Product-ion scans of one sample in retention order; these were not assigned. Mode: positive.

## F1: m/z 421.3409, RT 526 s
strong (>30%): 217.1591 421.3440
medium (5-30%): 119.0845 121.1031 127.1473 131.0839 147.1140 149.0244 159.1147 173.1311 191.1804 218.1628 243.1728 311.2318 403.3293 404.3412
weak (<5%): 177.1628 199.1465

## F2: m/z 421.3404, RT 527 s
strong (>30%): 149.0221 191.1759 217.1557 421.3433
medium (5-30%): 105.0666 127.1458 145.1013 159.1118 175.1457 185.1370 201.1578 202.1376 217.1949 231.1779 307.2430 337.1066 377.3225 419.3283

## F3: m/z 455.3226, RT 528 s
strong (>30%): 175.0139
medium (5-30%): 125.0572 141.1106 143.0690 193.0233 315.1702
weak (<5%): 97.1122 123.1159 127.0750 157.0835 181.1977 189.0064 281.2468 295.2956 337.3009 371.2168 437.3586 455.3245

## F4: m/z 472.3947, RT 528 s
strong (>30%): 125.0585 143.0688 175.0139 295.3014 315.1700 455.3702 456.3796
medium (5-30%): 95.0853 97.0652 144.0685 157.0909 163.1487 176.0192 198.1535 306.3165 366.1357 437.3575 472.4013

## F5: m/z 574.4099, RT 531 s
strong (>30%): 317.1743 574.4144
medium (5-30%): 123.0828 149.0992 175.1288 227.2038 261.1411 262.1842 270.2189 277.2070 318.1732 337.0936 423.3470 459.3796 537.4105 555.4249 571.4081 572.4404

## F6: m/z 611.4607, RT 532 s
strong (>30%): 423.3599 424.3635
medium (5-30%): 123.0762 123.1145 173.1514 201.1310 214.1598 277.2122 295.2270 309.2816 330.2365 425.3630 609.4377
weak (<5%): 135.1165 161.1295 185.1313 272.1985 301.2205

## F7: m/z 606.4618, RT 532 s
strong (>30%): 606.4671
medium (5-30%): 115.1132 117.0885 167.1035 173.1518 255.2297 261.1085 365.1297 423.3600 597.9532 598.4593 600.4253 601.4150 603.4272 604.4755
weak (<5%): 154.0976 291.2148 305.2493

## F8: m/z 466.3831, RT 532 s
strong (>30%): 105.0692 133.0998 147.1136 175.1101 193.1217
medium (5-30%): 99.0437 101.0605 106.0695 119.0860 125.1316 131.0832 151.0773 157.1011 176.1186 194.1241 303.8268 421.3528 427.3547

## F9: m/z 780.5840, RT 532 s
strong (>30%): 365.1333 780.5915
medium (5-30%): 115.1093 117.0896 173.1539 231.1942 283.2655 297.2815 337.1045 357.2805 366.1313 471.3389 777.5471 778.1204 778.4941 778.5406 778.5913 778.6620

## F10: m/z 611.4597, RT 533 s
strong (>30%): 173.1528 423.3597 424.3626
medium (5-30%): 115.1110 116.1142 214.1568 231.1914 241.2009 243.1749 273.1933 277.2135 293.1742 295.2244 300.2403 309.2752 608.9415 609.4374 609.9504

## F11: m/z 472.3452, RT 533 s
strong (>30%): 175.0149
medium (5-30%): 157.0048 176.0160 193.0249 315.1721 316.1699 455.3294 456.3274 472.3445
weak (<5%): 95.0873 141.1634 195.1231 250.8994 252.8715 309.2640 427.8835 469.3324 470.4157

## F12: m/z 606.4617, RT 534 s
strong (>30%): 606.4674
medium (5-30%): 115.1118 117.0893 173.1512 597.9536 598.4560 598.9557 600.4301
weak (<5%): 175.1308 231.1919 232.1972 233.1741 269.7198 279.1978 289.2333 301.7201 365.1302 600.9308

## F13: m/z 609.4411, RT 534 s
strong (>30%): 606.4670 606.9691 607.4698 609.4450
medium (5-30%): 115.1105 151.1137 173.1524 214.1586 295.2239 423.3622 577.4736 597.9528 598.4532 598.9578 600.4304 600.9297 607.4214
weak (<5%): 277.2157

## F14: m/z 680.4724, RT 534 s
strong (>30%): 337.1026 365.1350 383.1389 439.2018 663.4504 664.4585
medium (5-30%): 283.2618 327.0768 328.0730 338.1053 366.1389 367.1435 384.1424 440.2043 495.2656 496.2653 607.3895 665.4572

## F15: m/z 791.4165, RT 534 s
strong (>30%): 337.1052
medium (5-30%): 130.1578 309.2759 338.1060 339.1059 367.2135 594.5467 788.5845 789.5534
weak (<5%): 109.0656 112.0844 139.1079 151.1162 177.1210 246.1230 337.1455 353.2410 773.4197

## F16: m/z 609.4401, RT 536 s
strong (>30%): 606.4672 606.9690 607.4683 609.4464
medium (5-30%): 115.1107 117.0886 173.1530 231.1967 298.7403 597.9534 598.4565 598.9578 600.4307 600.9355 601.4324 607.9299
weak (<5%): 269.7187 289.2383

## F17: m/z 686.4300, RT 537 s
strong (>30%): 665.4583 686.4380
medium (5-30%): 151.1063 211.1326 216.1307 227.1255 290.7295 291.2212 293.6964 361.2298 403.2404 611.9349 666.4442 667.4639 682.5685 683.4738 684.4468 684.4857

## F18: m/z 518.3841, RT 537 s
strong (>30%): 177.0904 233.1136 478.3061 518.3871
medium (5-30%): 143.0134 159.1134 167.1472 196.1466 220.1476 251.1281 265.0151 309.2744 338.1524 375.2076 477.3060 478.3486 482.4142 515.3625

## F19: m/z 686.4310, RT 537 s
strong (>30%): 686.4381
medium (5-30%): 109.0979 115.0761 163.0726 205.1478 206.1387 225.1105 227.1285 238.8538 293.2048 304.2185 311.1198 319.7495 359.2637 407.2982 665.4614 667.5094 684.5098

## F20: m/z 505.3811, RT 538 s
strong (>30%): 505.3852
medium (5-30%): 113.1075 153.0915 165.1278 469.2304 503.3123 503.4194
weak (<5%): 161.0932 228.7914 273.1978 308.2613 317.9886 337.0929 338.1048 463.2889 463.3445 483.2878 491.4340

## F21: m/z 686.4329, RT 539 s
strong (>30%): 665.4532 686.4343
medium (5-30%): 147.0573 157.1210 185.0801 185.1369 209.1611 223.0955 227.1301 271.2624 309.2742 359.2787 481.4277 554.3770 670.4723 682.9847 683.4957 683.5418

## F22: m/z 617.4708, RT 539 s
strong (>30%): 101.0594 111.0422 255.1941 327.2512 329.1552 411.3535 473.3058 599.4525 600.4510 601.4515 615.4142 617.4689
medium (5-30%): 256.1967 283.2610 295.2193 309.2800 345.2619 455.2973

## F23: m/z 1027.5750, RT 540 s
strong (>30%): 365.1344
medium (5-30%): 366.1352 367.1469 496.2638 685.4322 686.4349 715.4683 1025.7972 1027.5887
weak (<5%): 151.1112 164.0744 233.0726 234.1179 369.2964 552.3273 664.4600 973.6841 1025.6421

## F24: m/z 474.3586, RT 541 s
strong (>30%): 175.0151 474.3618
medium (5-30%): 129.9906 158.9605 176.0165 191.0992 198.2236 203.0192 263.1187 315.1755 365.1399 453.3676 455.3125 455.3291 456.3170 457.3641 460.3179

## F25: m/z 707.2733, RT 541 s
strong (>30%): 365.1347
medium (5-30%): 327.0775 366.1358 367.1410 383.1425 663.4551 664.4525 703.6327 704.5009 705.4937 705.5568
weak (<5%): 177.1659 303.2379 310.2812 343.9056 415.2943 703.5008 704.6276

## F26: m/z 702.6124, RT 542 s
strong (>30%): 309.2783 365.1355 702.6176
medium (5-30%): 109.0988 133.0816 163.1106 178.9912 251.1198 307.2576 307.8879 310.2825 367.7735 403.3121 419.2438 699.5265 700.4857 700.5171 700.5938

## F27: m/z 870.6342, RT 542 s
strong (>30%): 173.1514 867.6542 868.1592 868.6605 870.6362
medium (5-30%): 115.1117 116.1150 117.0876 205.1607 231.1957 314.2804 383.2022 424.3170 430.3710 523.3795 543.3928 745.6132 866.9404

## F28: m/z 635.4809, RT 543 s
strong (>30%): 283.2617 626.9706 635.4802
medium (5-30%): 161.1335 173.1517 211.0964 211.1700 284.2685 301.2261 461.8392 617.4442 618.4606 627.4749 629.9473 632.4799 632.5798 633.4700 633.5778

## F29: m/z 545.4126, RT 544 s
strong (>30%): 545.4157
medium (5-30%): 261.1480 262.1447 543.3945
weak (<5%): 107.9658 109.0625 133.0985 141.1105 145.0989 162.1345 199.1371 201.1651 225.1104 243.2089 249.1953 294.9344 309.1940 430.0122

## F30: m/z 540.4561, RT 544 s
strong (>30%): 151.0742 221.1539
medium (5-30%): 109.0638 111.0428 143.0870 145.1002 155.1080 163.1098 179.1407 181.1186 195.1378 203.1403 222.1595 239.1629 240.1619 261.1454 311.1723 523.3997

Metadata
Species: Homo sapiens
Acquired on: maXis
Preparation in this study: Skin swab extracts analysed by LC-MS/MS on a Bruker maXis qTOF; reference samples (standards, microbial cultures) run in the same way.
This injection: material: skin swab
Data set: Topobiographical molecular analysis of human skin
